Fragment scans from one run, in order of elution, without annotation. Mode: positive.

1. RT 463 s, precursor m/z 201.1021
108.0444 : 243
115.9922 : 23
120.0236 : 999
138.0342 : 50
140.9529 : 24
155.0031 : 28
156.9478 : 95
158.9635 : 87
159.9454 : 23
173.0138 : 34
174.9584 : 70
182.9699 : 24
184.0759 : 27
191.9245 : 35

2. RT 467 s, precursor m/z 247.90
120.0237 : 999
138.0342 : 88
177.0911 : 36
206.9170 : 30
228.9270 : 260
229.8731 : 247
229.8854 : 348

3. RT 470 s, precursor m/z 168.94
120.0237 : 999
125.9738 : 26
127.0085 : 21
138.0342 : 109
140.9528 : 185
142.0079 : 42
158.9635 : 186

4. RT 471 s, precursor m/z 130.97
86.0181 : 23
112.9559 : 378
120.0237 : 999
130.9665 : 192

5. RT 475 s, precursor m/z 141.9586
97.9687 : 332
113.9637 : 87
120.0237 : 999
138.0342 : 105

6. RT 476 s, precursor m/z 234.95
120.0237 : 999
138.0342 : 121
172.8620 : 27
179.1067 : 200
191.0814 : 46
193.9067 : 28
206.9168 : 29
207.9854 : 27
216.9414 : 216
217.0608 : 76
217.9143 : 31
218.0641 : 24
225.8805 : 31
234.9519 : 308

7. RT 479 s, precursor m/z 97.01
60.9865 : 31
78.9969 : 999
97.0076 : 103

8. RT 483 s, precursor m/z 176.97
120.0236 : 999
132.9882 : 27
132.9947 : 134
133.0077 : 100
138.0342 : 100
144.9417 : 29
149.0390 : 98
153.9468 : 74
158.9613 : 119
158.9739 : 227
159.0232 : 105
161.0139 : 51
162.9523 : 37
176.9721 : 79

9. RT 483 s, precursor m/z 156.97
94.9656 : 61
113.9637 : 96
120.0236 : 641
138.0342 : 59
138.9638 : 999
140.1070 : 26

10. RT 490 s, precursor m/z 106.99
60.9864 : 37
78.9970 : 999
88.9320 : 29
97.0076 : 109

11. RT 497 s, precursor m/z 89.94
68.9932 : 99
72.0444 : 75
77.9987 : 999
78.9968 : 80
82.9965 : 519
87.0040 : 604

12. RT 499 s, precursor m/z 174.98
112.9559 : 31
115.9429 : 33
118.0081 : 29
120.0237 : 999
130.9664 : 96
138.0341 : 58
152.9492 : 35
156.9627 : 131
157.0076 : 52
157.0189 : 34
161.9542 : 20

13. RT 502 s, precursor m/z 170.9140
120.0236 : 644
129.9586 : 19
138.0342 : 38
152.9035 : 154
170.9141 : 999

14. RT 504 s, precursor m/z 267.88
120.0236 : 999
136.0619 : 48
138.0342 : 50
223.9440 : 46
223.9513 : 35
225.9439 : 77
249.0212 : 61
249.9140 : 26
250.0047 : 27
250.8813 : 42
250.9679 : 155
251.9668 : 32
255.8626 : 27
264.8697 : 45

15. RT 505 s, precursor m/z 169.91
120.0236 : 999
138.0342 : 46
140.9529 : 110
151.8551 : 23
151.8957 : 56
158.9635 : 115
169.9062 : 118

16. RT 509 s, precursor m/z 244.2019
100.1121 : 108
117.1386 : 37
120.0236 : 202
209.1649 : 981
210.1489 : 25
226.1914 : 28
227.1754 : 999

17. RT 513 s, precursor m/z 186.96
96.9609 : 43
114.9715 : 62
120.0237 : 999
124.9558 : 46
138.0342 : 36
142.9664 : 50
145.9298 : 180
158.9634 : 117
163.9403 : 53
168.8985 : 61
168.9221 : 92
168.9478 : 326
176.9738 : 38
186.9584 : 300

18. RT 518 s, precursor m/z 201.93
108.0444 : 145
109.0477 : 6
120.0236 : 180
160.9457 : 6
184.0758 : 12
191.9244 : 12
192.9222 : 252
201.9274 : 999

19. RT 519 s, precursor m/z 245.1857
100.1121 : 181
117.1386 : 74
120.0236 : 296
209.1649 : 999
210.1489 : 71
227.1755 : 564
228.1595 : 26

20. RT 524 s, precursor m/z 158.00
78.9969 : 22
106.9919 : 699
116.9763 : 575
120.0236 : 999
138.0341 : 21
139.9633 : 21

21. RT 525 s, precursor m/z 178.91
120.0236 : 553
138.0340 : 13
161.0961 : 15
169.9059 : 43
178.9115 : 999

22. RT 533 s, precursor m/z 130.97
86.0181 : 26
89.9398 : 22
112.9559 : 621
120.0236 : 999
130.9665 : 355

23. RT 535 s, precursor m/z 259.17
114.0914 : 38
120.0237 : 360
160.9897 : 29
179.9529 : 75
215.8652 : 31
224.1282 : 71
240.8777 : 59
241.1548 : 265
242.1388 : 999
245.9018 : 23
246.8947 : 24
249.8726 : 105

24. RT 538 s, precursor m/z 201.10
108.0444 : 999
120.0237 : 853
138.0343 : 69
156.9479 : 96
158.9635 : 92
159.1169 : 28
159.9457 : 75
170.9979 : 32
173.0138 : 37
174.9583 : 72
177.9567 : 28
182.9701 : 90
184.0758 : 91
191.9245 : 437

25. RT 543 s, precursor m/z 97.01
60.9865 : 35
78.9970 : 999
97.0076 : 122

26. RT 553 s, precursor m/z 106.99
60.9864 : 31
78.9970 : 999
79.0541 : 22
97.0076 : 128

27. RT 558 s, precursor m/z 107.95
78.9970 : 103
89.9398 : 999
107.9504 : 30

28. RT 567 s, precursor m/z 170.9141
120.0236 : 654
138.0344 : 15
152.9035 : 148
154.1101 : 18
170.9141 : 999

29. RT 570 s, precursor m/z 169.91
120.0236 : 999
138.0341 : 44
140.9529 : 89
151.8957 : 83
158.9635 : 66
169.9062 : 171

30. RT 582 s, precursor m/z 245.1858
100.1121 : 212
117.1387 : 83
120.0237 : 61
209.1649 : 999
210.1489 : 80
227.1755 : 523
228.1595 : 23

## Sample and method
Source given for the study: environmental samples
Acquired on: LTQ Orbitrap Velos Pro
Study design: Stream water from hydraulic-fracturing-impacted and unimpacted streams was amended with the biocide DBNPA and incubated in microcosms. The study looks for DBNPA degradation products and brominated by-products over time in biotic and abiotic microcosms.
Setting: Laurel stream
Microcosm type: biotic
Treatment: DBNPA biocide
Health: hydraulic fracturing impacted
Time: day 0
Material: stream water
Project: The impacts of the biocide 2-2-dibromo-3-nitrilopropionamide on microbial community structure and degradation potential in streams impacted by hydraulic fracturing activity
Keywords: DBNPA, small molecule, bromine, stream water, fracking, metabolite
